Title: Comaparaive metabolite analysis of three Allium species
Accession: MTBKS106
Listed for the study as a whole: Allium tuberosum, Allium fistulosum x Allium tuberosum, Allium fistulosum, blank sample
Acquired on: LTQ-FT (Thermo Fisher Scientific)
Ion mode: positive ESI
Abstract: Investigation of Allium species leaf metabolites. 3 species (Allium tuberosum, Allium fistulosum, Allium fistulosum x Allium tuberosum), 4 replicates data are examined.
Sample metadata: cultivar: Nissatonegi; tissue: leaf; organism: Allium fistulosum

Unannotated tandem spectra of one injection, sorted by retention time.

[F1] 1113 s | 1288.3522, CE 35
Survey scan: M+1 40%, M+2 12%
824.164 100

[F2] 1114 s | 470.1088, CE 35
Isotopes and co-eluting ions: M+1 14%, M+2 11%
380.034 100
251.082 49
340.922 36

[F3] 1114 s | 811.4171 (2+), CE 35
736.557 100
680.067 54
737.503 21
788.141 20
1164.561 19
722.792 17
666.049 12
1165.563 12
680.888 10
1065.538 8
1221.514 7
793.683 7
801.668 6
792.841 6

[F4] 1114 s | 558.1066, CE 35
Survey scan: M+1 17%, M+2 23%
428.971 100
321.193 96
339.042 58
468.079 49
483.081 35
468.993 32
462.170 23
393.005 17
540.068 8
307.011 8
340.032 7
380.021 7
450.083 7
494.933 7

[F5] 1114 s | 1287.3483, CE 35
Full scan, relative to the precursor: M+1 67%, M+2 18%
590.400 100
1125.418 30

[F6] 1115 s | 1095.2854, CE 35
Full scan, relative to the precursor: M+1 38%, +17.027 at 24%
617.094 100
907.376 59
855.295 49
979.756 41

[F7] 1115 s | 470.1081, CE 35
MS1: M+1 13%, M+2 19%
380.042 100
251.085 53
340.987 43

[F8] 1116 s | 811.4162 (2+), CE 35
736.579 100
680.572 28
679.863 27
1164.595 16
737.402 16
788.038 14
722.616 11
666.051 11
1165.570 9
793.293 7
788.988 6
1221.504 6
1065.490 6
801.647 6

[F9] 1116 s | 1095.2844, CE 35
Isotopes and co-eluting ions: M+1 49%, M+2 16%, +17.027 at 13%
1023.138 100
1059.436 73
559.128 67
949.518 55
994.294 37
1076.169 36
656.630 35
946.571 26

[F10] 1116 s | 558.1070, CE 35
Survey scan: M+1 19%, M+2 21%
429.075 100
321.118 98
339.081 54
468.031 52
469.027 45
483.000 33
471.499 29
462.190 25
393.093 18
380.146 15
340.044 11
307.087 9
546.630 9
450.061 8

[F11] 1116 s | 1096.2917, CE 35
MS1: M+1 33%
768.199 100
836.380 92
949.683 65
933.875 64
897.234 60
1078.701 16

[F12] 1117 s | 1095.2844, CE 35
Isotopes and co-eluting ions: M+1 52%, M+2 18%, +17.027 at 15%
829.219 100
947.290 82
1077.787 68
577.533 51
974.889 49

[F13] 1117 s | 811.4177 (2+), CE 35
736.608 100
680.101 54
1164.499 17
737.574 16
722.653 12
666.132 12
788.727 12
787.844 10
1165.536 8
1065.476 7
681.059 7
793.112 7
1221.581 6
728.010 5

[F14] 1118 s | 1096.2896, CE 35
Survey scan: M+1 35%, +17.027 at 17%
801.362 100
1038.601 82
967.114 74
456.205 46
953.474 44
728.328 39
911.246 37
912.846 33
550.040 32
879.821 28
836.131 21
902.531 14

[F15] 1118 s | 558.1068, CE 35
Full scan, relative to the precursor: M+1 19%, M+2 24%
428.944 100
321.073 82
469.124 45
468.249 42
462.152 40
339.045 40
471.529 40
483.074 23
380.029 11
340.065 11
307.041 11
393.071 10
465.679 10
503.249 10

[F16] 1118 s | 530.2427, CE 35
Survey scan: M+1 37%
440.250 100

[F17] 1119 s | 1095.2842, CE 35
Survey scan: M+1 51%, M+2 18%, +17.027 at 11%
770.112 100
933.476 48
1037.469 43

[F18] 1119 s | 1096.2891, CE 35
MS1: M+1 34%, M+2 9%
869.489 100
464.072 96
911.629 78
626.006 54
1077.355 47
350.154 44
1050.102 37
1063.246 33
483.193 14

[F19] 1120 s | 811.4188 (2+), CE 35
736.348 100
737.052 88
680.119 80
1164.563 25
788.629 20
722.645 19
787.829 17
1165.569 17
681.055 14
793.227 13
1065.521 13
801.777 13
1221.527 12
666.531 10

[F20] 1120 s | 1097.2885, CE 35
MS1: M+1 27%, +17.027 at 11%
953.684 100
994.380 67
913.490 56
868.370 27
912.804 23
831.540 22
747.034 19
798.258 17

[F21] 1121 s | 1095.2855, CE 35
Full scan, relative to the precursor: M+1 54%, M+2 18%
1043.172 100
462.905 92

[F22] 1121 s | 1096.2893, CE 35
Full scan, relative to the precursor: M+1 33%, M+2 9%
1079.242 100
952.264 66
911.663 61
912.855 49
632.465 42
685.440 41
830.326 36
982.557 31
1020.200 14

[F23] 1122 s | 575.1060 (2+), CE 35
463.047 100
405.956 30
486.900 30
287.043 29
507.032 21
687.062 21
810.902 19
525.098 16
678.031 15
396.946 15
522.957 15
987.060 14
361.131 11
696.859 11

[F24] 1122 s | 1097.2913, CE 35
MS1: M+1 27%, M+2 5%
717.596 100
663.052 93
1065.545 64
326.701 62
1035.161 31
1039.866 30
927.311 24

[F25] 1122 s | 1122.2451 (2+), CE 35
989.980 100
890.024 27
878.100 26
991.060 17
777.846 14
766.132 10
665.783 7
778.829 7
789.903 5

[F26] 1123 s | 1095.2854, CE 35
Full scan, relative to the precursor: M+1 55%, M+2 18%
690.390 100
695.235 80
933.140 24

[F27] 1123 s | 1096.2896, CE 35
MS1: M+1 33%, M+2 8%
1076.472 100
993.421 61
770.806 45
1068.317 30
872.730 26
424.381 15
463.059 12
915.566 10
1051.744 7
1078.875 5

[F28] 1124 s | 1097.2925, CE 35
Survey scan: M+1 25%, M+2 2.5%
464.189 100
1069.553 88
481.404 74

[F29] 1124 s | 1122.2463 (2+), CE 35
990.022 100
889.939 45
877.896 42
778.054 16
991.121 14
779.047 10
790.075 7
878.907 6
970.004 5
891.241 4

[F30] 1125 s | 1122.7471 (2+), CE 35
989.963 100
1149.129 72
889.970 62
1065.561 57
991.009 44
878.071 30
879.104 27
778.037 26
1148.000 22
1094.913 16
1105.786 16
890.957 16
765.897 15
665.959 9

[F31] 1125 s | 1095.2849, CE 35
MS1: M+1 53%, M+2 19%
537.447 100
462.920 74

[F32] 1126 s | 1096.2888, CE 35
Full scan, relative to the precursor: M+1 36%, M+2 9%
934.329 100
540.403 65
1049.324 61
1078.473 44
963.788 41
463.146 38
539.400 36

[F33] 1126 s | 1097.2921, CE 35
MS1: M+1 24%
935.451 100
423.303 73
860.299 67
912.801 61
831.489 53
1044.615 53
983.639 43
498.396 29

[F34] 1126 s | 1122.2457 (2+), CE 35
989.918 100
889.992 27
878.007 23
991.105 22
778.031 18
890.776 10
878.850 8
778.964 5
678.099 5
765.966 5
555.003 5
766.974 5

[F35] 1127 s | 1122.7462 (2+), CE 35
989.952 100
890.024 68
991.046 60
1065.712 48
1149.016 43
878.019 40
1148.130 22
778.261 18
878.817 12
554.093 9
790.119 9
1105.643 8
891.208 8
746.099 6

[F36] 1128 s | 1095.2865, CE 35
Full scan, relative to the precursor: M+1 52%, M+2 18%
914.390 100
770.834 82
483.134 29
612.690 28
1077.667 24

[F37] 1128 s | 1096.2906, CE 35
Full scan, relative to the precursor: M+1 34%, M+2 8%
933.870 100
1078.501 73
589.295 56
463.167 41
912.528 21

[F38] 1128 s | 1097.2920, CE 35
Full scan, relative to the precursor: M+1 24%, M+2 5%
691.090 100
468.024 92
1079.784 83
783.221 51
831.486 50
717.389 45
919.368 31
1080.828 29
913.599 21
813.498 12

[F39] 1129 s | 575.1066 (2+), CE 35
463.060 100
405.959 34
287.133 28
525.049 20
487.178 18
687.103 17
986.931 16
507.039 16
486.498 15
810.945 14
523.150 12
678.021 12
493.749 12
697.108 11

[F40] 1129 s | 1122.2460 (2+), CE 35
989.959 100
889.999 42
877.903 25
990.948 15
891.169 14
777.876 11
879.085 10
789.936 6
778.864 5
970.020 4
767.083 4
766.163 4

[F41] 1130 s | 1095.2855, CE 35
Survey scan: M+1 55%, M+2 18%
463.065 100
558.607 22

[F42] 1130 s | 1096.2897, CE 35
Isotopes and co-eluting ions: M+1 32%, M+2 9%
463.118 100
771.881 93
464.229 84
908.513 50
624.826 31
770.725 30
787.227 18
449.370 13
450.199 12
933.026 11

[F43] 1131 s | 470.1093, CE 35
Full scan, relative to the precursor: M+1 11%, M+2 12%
380.056 100
251.060 62
340.919 59

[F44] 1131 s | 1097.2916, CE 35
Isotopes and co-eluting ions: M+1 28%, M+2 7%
1039.344 100
913.124 73
744.568 69
772.115 68
917.049 61
773.391 59
683.214 45
1047.304 39
464.118 29

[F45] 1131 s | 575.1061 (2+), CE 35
463.028 100
405.975 40
287.062 32
486.889 31
810.972 27
525.007 22
507.034 20
686.988 19
522.977 18
986.979 15
678.028 12
696.985 11
361.132 11
396.962 9

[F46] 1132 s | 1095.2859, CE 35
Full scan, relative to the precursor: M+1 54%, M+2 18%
1077.318 100
462.963 21

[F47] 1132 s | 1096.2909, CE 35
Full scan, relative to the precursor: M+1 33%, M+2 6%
463.075 100
771.175 81
934.637 24
449.279 21
786.716 12
540.470 10
464.387 8

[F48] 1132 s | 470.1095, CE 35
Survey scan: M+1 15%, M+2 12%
380.065 100
251.094 64
340.905 60

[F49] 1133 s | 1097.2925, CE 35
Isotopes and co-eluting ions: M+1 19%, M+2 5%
990.737 100
1065.614 60
801.954 47
322.897 39
1064.260 32
913.572 32
717.440 23
539.025 21
830.453 16

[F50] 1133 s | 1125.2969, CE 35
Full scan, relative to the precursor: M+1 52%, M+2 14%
1066.725 100
1106.754 27
1065.834 26
1067.719 26
1107.672 21
864.332 10
995.815 6
612.440 5

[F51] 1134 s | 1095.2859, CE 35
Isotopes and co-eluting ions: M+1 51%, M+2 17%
822.983 100
513.391 71
868.343 57
1067.880 40
538.362 26
463.122 25
1058.172 15
725.101 14
1050.955 10

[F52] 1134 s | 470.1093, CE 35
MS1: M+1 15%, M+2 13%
380.060 100
251.173 63
341.014 61

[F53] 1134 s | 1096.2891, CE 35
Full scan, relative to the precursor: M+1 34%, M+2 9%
463.075 100
449.151 30
1039.775 11
830.566 11
528.248 10
933.867 9
914.660 9
771.487 6
464.028 5

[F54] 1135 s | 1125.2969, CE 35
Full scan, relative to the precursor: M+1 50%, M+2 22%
1066.605 100
1067.755 46
1106.624 21
1107.725 18
864.630 11
995.500 10
1038.732 9
968.277 7
897.770 4

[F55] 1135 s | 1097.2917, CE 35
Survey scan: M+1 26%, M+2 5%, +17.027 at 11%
464.342 100
913.590 39
1077.931 28
685.074 20

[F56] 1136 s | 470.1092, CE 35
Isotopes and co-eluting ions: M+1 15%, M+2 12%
380.064 100
251.054 63
340.893 59

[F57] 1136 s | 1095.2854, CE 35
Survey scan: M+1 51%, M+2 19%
594.973 100
719.570 99
1014.481 93
1076.382 91
647.513 45
1009.395 35
463.253 32
1050.265 28
886.366 28

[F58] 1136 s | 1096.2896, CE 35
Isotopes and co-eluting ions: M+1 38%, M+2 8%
462.962 100
770.661 63
1077.640 18
626.695 6
969.385 5

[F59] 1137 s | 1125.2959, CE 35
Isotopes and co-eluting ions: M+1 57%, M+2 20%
1066.671 100
1067.722 47
1106.569 27
1107.770 16
1096.541 9
1038.781 9
995.493 9
1065.547 6
1062.754 4

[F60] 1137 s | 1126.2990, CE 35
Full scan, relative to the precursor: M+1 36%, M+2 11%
1067.664 100
1107.814 22
1039.709 18
1045.072 18
970.933 10
1081.483 9
978.832 9
1101.778 9
963.705 8
706.124 7
996.822 6
1090.154 6
665.219 6
997.606 6

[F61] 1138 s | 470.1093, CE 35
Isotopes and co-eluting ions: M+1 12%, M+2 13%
380.050 100
251.058 70
340.893 63

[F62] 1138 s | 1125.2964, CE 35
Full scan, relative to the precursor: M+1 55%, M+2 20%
1067.674 100
1066.627 91
1106.748 25
1107.739 17
899.440 6
996.088 5
820.565 5
1096.618 4
1078.145 4

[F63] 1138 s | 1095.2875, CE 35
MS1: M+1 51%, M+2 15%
463.098 100
1077.274 59
1076.499 47
352.799 46
682.971 28
449.376 25
624.908 16

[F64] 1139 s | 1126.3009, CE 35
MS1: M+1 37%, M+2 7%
1067.633 100
1107.773 38
1066.955 25
1097.720 13
1068.567 12
996.715 11
463.290 10
894.746 8
1108.898 8
866.508 7
978.846 6
924.759 5
850.238 5
997.990 4

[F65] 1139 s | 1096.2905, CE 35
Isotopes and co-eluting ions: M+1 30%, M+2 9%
1052.157 100
1039.042 74
912.380 45
464.293 32
1037.608 32
852.016 31
1063.422 28
1061.788 22
750.772 17
856.311 17
934.328 15
937.257 13
568.383 8

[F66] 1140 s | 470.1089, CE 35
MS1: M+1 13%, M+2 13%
380.073 100
340.921 62
251.085 61

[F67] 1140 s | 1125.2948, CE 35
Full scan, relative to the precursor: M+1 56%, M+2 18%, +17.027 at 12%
1066.651 100
1067.695 51
1106.693 22
1107.759 14
995.883 6
1065.585 6
1102.675 5
994.777 5

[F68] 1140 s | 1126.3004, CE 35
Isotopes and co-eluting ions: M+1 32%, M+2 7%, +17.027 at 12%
1067.599 100
1107.667 24
1066.390 13
1068.689 11
1039.794 6
996.783 5

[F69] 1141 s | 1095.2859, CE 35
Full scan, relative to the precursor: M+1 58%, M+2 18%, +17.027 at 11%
914.841 100
932.980 66
734.171 50
819.154 48
537.529 39
1077.437 36
775.954 33
559.202 20
809.544 18

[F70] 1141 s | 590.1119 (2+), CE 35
463.039 100
287.166 39
501.870 33
716.954 27
420.996 26
554.975 24
1017.050 20
537.035 18
841.014 15
508.813 12
361.041 10
523.172 10
696.931 10
677.951 9

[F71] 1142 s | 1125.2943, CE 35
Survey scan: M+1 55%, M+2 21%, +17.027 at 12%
1066.581 100
1067.767 39
1106.597 36
1038.729 8
1107.644 7
995.897 7

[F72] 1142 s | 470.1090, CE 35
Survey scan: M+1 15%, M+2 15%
380.086 100
251.015 64
340.874 61
211.079 4

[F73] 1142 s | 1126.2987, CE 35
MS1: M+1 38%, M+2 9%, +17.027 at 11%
1067.543 100
1068.665 23
1107.450 21
1108.523 15
1098.903 8
996.320 7
978.688 6
1097.845 5

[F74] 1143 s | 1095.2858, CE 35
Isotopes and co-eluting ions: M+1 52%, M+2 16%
932.237 100
488.091 88
625.267 58
911.467 42
948.025 26
918.437 20

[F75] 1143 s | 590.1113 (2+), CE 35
463.070 100
287.146 36
716.911 26
502.055 24
421.110 22
555.035 22
1017.027 17
536.968 15
840.904 15
523.100 13
1002.970 11
678.086 9
696.876 8
501.424 8

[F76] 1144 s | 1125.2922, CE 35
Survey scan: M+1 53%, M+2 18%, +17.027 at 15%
1066.546 100
1067.680 33
1106.686 24
1107.772 7
995.572 7

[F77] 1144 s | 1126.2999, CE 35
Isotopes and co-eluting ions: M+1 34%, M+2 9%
1067.582 100
1107.840 20
1068.592 16
1108.781 7
1107.110 4
996.533 4

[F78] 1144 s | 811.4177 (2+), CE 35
736.547 100
680.084 48
788.085 17
737.507 16
1164.542 15
680.984 9
1165.573 9
723.081 8
1065.455 8
793.192 8
1221.627 8
665.847 7
666.568 7
722.390 7

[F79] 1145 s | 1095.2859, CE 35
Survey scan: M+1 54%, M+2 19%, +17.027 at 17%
811.355 100
1076.582 87
441.096 70
932.498 58
536.911 51
738.537 44
558.565 35

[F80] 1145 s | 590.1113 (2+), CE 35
463.036 100
287.137 37
501.965 31
420.892 28
555.091 24
1016.985 22
716.990 21
537.098 20
522.957 18
841.025 13
508.768 11
361.031 10
536.184 10
696.975 9

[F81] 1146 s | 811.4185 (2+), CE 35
736.565 100
680.082 51
737.506 23
788.082 19
1164.542 14
666.113 13
681.035 11
1165.548 10
722.441 10
793.160 9
801.637 8
1065.475 6
1222.591 6
723.092 6

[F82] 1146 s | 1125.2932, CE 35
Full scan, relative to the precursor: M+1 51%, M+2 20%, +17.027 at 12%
1066.680 100
1067.604 29
1106.645 24
1107.714 7
1065.709 6
995.798 6
1039.701 4

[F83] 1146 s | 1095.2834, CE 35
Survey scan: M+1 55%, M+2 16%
872.857 100
877.213 91
667.945 71
1077.220 57
1015.823 52
402.332 41
609.333 21
1076.219 20

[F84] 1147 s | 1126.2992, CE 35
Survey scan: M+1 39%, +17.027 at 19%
1067.598 100
1107.556 26
1068.630 21
1108.374 7
1066.401 6
1097.674 4
997.773 4

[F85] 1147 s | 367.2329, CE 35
205.041 100
187.169 36
169.182 24
350.865 7
321.010 6
351.780 6
151.088 5
349.332 4

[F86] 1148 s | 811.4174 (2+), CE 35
736.589 100
680.076 54
737.576 20
1164.556 15
788.523 14
666.060 13
722.636 13
1165.518 13
680.924 9
793.238 9
787.912 7
1065.461 7
1221.548 7
801.765 6

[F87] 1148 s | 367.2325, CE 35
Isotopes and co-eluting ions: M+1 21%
204.996 100
187.149 35
169.057 29
350.891 22
351.940 21
321.217 17
349.401 10
352.798 9
322.994 9
322.331 8
280.039 5
339.022 4
310.913 4

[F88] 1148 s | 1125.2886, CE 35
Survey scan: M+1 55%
1066.627 100
1067.666 28
1106.598 19
1107.829 10
995.678 8

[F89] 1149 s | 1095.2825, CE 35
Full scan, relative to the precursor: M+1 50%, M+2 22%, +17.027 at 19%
633.901 100
637.107 75
1007.079 72
901.211 42
978.396 32

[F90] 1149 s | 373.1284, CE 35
355.133 100
343.079 63
357.170 28
313.231 22
219.211 14
211.180 13
325.174 12
329.134 11
137.100 8
311.114 6
309.227 5
337.142 5
327.118 5
299.340 5

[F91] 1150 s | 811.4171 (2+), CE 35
736.615 100
680.489 27
679.816 26
788.083 19
722.652 15
1164.556 15
737.513 14
1165.524 10
665.895 9
793.187 6
1065.455 6
666.684 6
1221.590 6
793.998 6
